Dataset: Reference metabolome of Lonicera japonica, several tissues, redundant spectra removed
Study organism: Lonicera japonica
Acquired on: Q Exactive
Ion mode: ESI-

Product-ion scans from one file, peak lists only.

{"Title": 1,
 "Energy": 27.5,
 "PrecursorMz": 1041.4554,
 "mass_to_charge": [85.0282, 87.0075, 93.0334, 105.0335, 109.0284, 111.0440, 132.0206, 133.0285, 134.0367, 135.0441, 137.0232, 151.0394, 160.0159, 161.0233, 173.0448, 177.0184, 178.0258, 179.0342, 191.0554, 192.0586, 209.1180, 215.0557, 351.0717, 817.3657, 849.3925, 1009.4286, 1010.4301, 1041.4552],
 "rel_int": [15, 14, 70, 4, 6, 8, 4, 36, 7, 67, 5, 7, 4, 9, 16, 8, 5, 14, 100, 4, 4, 5, 12, 20, 9, 44, 9, 98]}

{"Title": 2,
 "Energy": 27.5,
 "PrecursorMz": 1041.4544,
 "mass_to_charge": [85.0282, 87.0075, 93.0333, 127.0391, 172.0518, 173.0447, 191.0554, 192.0586, 199.0393, 209.1173, 227.0345, 228.0420, 283.1339, 301.1446, 309.1497, 311.1288, 327.1604, 353.1393, 371.1493, 607.2396, 773.3394, 817.3649, 818.3686, 849.3918, 850.3939, 1009.4291, 1023.4426, 1041.4569],
 "rel_int": [16, 4, 9, 4, 2, 3, 100, 3, 5, 4, 13, 6, 14, 3, 6, 5, 4, 13, 4, 3, 3, 50, 9, 14, 2, 5, 2, 9]}

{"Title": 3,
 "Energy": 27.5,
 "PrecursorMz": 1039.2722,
 "mass_to_charge": [240.0423, 255.0296, 268.0375, 269.0446, 283.0248, 284.0325, 285.0382, 297.0402, 298.0481, 299.0560, 431.0980, 432.1015, 607.1666, 608.1702],
 "rel_int": [3, 10, 65, 22, 4, 20, 2, 3, 2, 23, 100, 9, 45, 5]}

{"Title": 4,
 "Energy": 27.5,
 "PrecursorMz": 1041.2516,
 "mass_to_charge": [133.0284, 151.0027, 256.0376, 284.0325, 285.0401, 286.0438, 447.0929, 448.0963, 593.1507, 594.1541],
 "rel_int": [3, 3, 3, 51, 88, 6, 28, 2, 100, 11]}

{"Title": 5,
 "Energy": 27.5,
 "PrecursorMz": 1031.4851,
 "mass_to_charge": [78.9578, 85.0282, 87.0075, 93.0333, 105.0333, 109.0283, 111.0439, 121.0285, 127.0389, 133.0284, 134.0366, 135.0441, 137.0232, 151.0391, 152.9949, 160.0155, 161.0237, 173.0446, 177.0184, 178.0260, 179.0339, 191.0553, 215.0558, 295.2260, 317.2092, 351.0710, 839.4223, 1031.4858],
 "rel_int": [7, 9, 11, 74, 4, 3, 7, 3, 3, 26, 5, 50, 4, 4, 4, 4, 6, 15, 7, 5, 10, 63, 5, 6, 4, 8, 15, 100]}

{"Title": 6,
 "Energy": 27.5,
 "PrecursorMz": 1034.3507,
 "mass_to_charge": [85.0284, 93.0334, 135.0444, 137.0233, 149.0226, 150.0318, 151.0030, 165.0187, 165.0549, 166.0242, 173.0448, 179.0341, 180.0417, 181.0492, 191.0555, 195.0651, 225.0765, 299.0555, 314.0818, 329.1033, 449.1393, 467.1555, 613.2253, 761.2830, 809.3038, 810.3105, 884.2819, 1034.3541],
 "rel_int": [14, 39, 11, 11, 12, 29, 11, 24, 39, 9, 18, 13, 18, 20, 100, 34, 11, 10, 9, 10, 9, 10, 12, 31, 48, 11, 9, 19]}

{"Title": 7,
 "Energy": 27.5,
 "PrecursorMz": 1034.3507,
 "mass_to_charge": [85.0284, 93.0334, 135.0444, 137.0233, 149.0226, 150.0318, 151.0030, 165.0187, 165.0549, 166.0242, 173.0448, 179.0341, 180.0417, 181.0492, 191.0555, 195.0651, 225.0765, 299.0555, 314.0818, 329.1033, 449.1393, 467.1555, 613.2253, 761.2830, 809.3038, 810.3105, 884.2819, 1034.3541],
 "rel_int": [14, 39, 11, 11, 12, 29, 11, 24, 39, 9, 18, 13, 18, 20, 100, 34, 11, 10, 9, 10, 9, 10, 12, 31, 48, 11, 9, 19]}

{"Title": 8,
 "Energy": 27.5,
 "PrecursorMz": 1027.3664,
 "mass_to_charge": [85.0281, 93.0331, 133.0286, 137.0235, 151.0027, 165.0184, 165.0547, 166.0260, 179.0340, 180.0421, 181.0498, 191.0555, 195.0655, 205.0497, 210.0526, 220.0729, 225.0764, 269.0463, 284.0326, 285.0398, 402.1305, 417.1557, 447.0937, 579.1368, 595.2182, 643.2394, 644.2433, 805.2920],
 "rel_int": [3, 7, 4, 14, 7, 62, 4, 17, 13, 32, 26, 31, 43, 3, 8, 4, 17, 8, 5, 9, 3, 24, 4, 4, 26, 100, 11, 11]}

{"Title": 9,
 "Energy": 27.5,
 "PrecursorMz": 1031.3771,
 "mass_to_charge": [93.0334, 109.0285, 137.0235, 151.0029, 151.0391, 165.0185, 166.0262, 179.0343, 180.0421, 181.0499, 191.0554, 194.0580, 195.0295, 195.0657, 205.0504, 209.0815, 210.0527, 225.0765, 417.1558, 594.2103, 595.2186, 643.2397, 773.2830, 821.3025, 822.3028, 851.3145, 869.3237, 870.3264],
 "rel_int": [3, 3, 24, 6, 4, 100, 15, 23, 52, 39, 6, 4, 3, 55, 3, 7, 9, 36, 9, 5, 21, 12, 8, 13, 3, 3, 16, 3]}

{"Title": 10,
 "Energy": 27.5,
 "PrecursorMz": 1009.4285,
 "mass_to_charge": [71.0125, 85.0282, 87.0074, 93.0334, 127.0390, 172.0522, 173.0446, 191.0554, 192.0588, 199.0394, 200.0469, 209.1181, 227.0345, 228.0420, 283.1339, 301.1442, 309.1494, 311.1286, 325.1448, 327.1602, 353.1391, 371.1497, 607.2402, 773.3388, 817.3647, 818.3682, 835.3760, 1009.4301],
 "rel_int": [3, 18, 4, 9, 4, 3, 2, 100, 3, 6, 3, 4, 18, 8, 21, 4, 6, 6, 3, 3, 15, 5, 4, 5, 64, 11, 4, 11]}

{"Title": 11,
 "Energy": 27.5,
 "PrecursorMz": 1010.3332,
 "mass_to_charge": [70.0285, 71.0125, 86.0235, 89.0232, 101.0232, 112.0393, 113.0232, 122.0237, 137.0420, 156.0292, 165.0370, 172.0759, 182.0273, 200.0710, 226.0174, 234.0590, 278.0492, 296.0596, 458.1124, 459.1161],
 "rel_int": [2, 7, 4, 5, 4, 13, 2, 9, 3, 2, 11, 2, 7, 6, 8, 13, 11, 10, 100, 8]}

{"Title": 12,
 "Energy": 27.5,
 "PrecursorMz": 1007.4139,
 "mass_to_charge": [71.0125, 85.0283, 87.0076, 93.0334, 111.0441, 127.0390, 172.0525, 173.0446, 191.0555, 192.0589, 199.0397, 200.0471, 207.1017, 227.0346, 228.0423, 283.1341, 301.1451, 309.1495, 311.1289, 327.1604, 353.1394, 371.1491, 607.2394, 771.3271, 815.3497, 816.3532, 833.3606, 1007.4158],
 "rel_int": [2, 19, 4, 9, 2, 4, 3, 2, 100, 4, 7, 3, 3, 16, 7, 21, 3, 5, 5, 3, 14, 3, 3, 5, 62, 11, 4, 10]}

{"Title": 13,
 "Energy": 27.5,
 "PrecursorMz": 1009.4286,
 "mass_to_charge": [71.0126, 83.0489, 85.0282, 87.0075, 93.0334, 105.0335, 109.0286, 111.0440, 127.0394, 132.0208, 133.0285, 134.0368, 135.0441, 137.0231, 151.0391, 155.0338, 161.0234, 173.0448, 177.0184, 178.0261, 179.0341, 191.0554, 209.1177, 215.0553, 351.0720, 817.3655, 818.3696, 1009.4282],
 "rel_int": [4, 3, 12, 13, 69, 5, 5, 7, 3, 4, 32, 7, 62, 4, 5, 3, 8, 15, 8, 4, 12, 80, 3, 4, 10, 23, 4, 100]}

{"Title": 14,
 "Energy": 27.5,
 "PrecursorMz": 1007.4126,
 "mass_to_charge": [71.0125, 85.0282, 87.0075, 93.0333, 105.0334, 109.0285, 111.0440, 124.0154, 127.0388, 132.0207, 133.0285, 134.0366, 135.0441, 137.0235, 151.0391, 161.0234, 173.0447, 177.0186, 178.0260, 179.0341, 191.0553, 215.0555, 308.0905, 351.0718, 815.3496, 816.3493, 833.3657, 1007.4125],
 "rel_int": [4, 12, 11, 69, 4, 5, 7, 3, 3, 3, 31, 8, 60, 5, 6, 7, 15, 8, 4, 12, 81, 4, 3, 11, 23, 3, 3, 100]}

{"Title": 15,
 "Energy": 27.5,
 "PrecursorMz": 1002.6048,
 "mass_to_charge": [78.9577, 96.9683, 152.9948, 171.0054, 227.0321, 245.0427, 253.2169, 481.2568, 482.2605],
 "rel_int": [31, 2, 43, 12, 3, 59, 24, 100, 10]}
